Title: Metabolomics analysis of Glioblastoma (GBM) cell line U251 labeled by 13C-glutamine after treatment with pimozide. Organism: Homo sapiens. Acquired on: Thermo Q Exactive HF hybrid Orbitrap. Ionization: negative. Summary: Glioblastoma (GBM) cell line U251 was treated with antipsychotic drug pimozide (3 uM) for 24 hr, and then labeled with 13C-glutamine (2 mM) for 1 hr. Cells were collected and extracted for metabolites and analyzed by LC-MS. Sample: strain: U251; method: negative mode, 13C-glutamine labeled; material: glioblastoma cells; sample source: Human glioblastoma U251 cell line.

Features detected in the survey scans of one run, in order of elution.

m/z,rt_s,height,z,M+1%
419.878,64,4.8e5,-,-
293.042,64,9.6e5,-,-
319.922,64,8.5e5,-,-
248.863,64,8.3e5,-,-
359.875,64,5.0e5,-,-
357.877,64,4.7e5,-,-
304.999,64,2.5e5,-,-
372.055,64,2.3e5,-,-
226.950,64,2.1e5,-,-
354.072,64,1.0e6,-,-
405.901,64,8.7e5,-,-
336.079,64,5.4e5,-,-
298.114,64,5.4e5,-,-
279.934,64,2.9e5,-,-
463.860,64,2.7e5,-,-
469.990,64,2.5e5,-,-
210.955,64,2.4e5,-,-
403.903,64,1.3e6,-,-
350.032,64,1.2e6,-,-
243.957,64,1.1e6,-,-
303.002,64,1.0e6,-,-
381.922,64,9.7e5,-,-
170.902,64,8.7e5,-,-
412.031,64,5.4e5,-,-
156.025,64,4.6e5,-,-
401.938,64,3.0e5,-,-
211.001,64,2.8e5,-,-
461.862,64,2.5e5,-,-
207.005,65,1.2e6,-,-
154.028,65,1.1e6,-,-
347.942,65,8.3e5,-,-
461.107,65,7.0e5,-,-
321.919,65,5.9e5,-,-
228.987,65,5.2e5,-,-
519.066,65,2.8e5,-,-
521.063,65,2.2e5,-,-
119.054,65,1.2e6,-,-
246.046,65,5.9e5,-,-
174.046,65,7.0e5,-,-
383.920,65,6.0e5,-,-
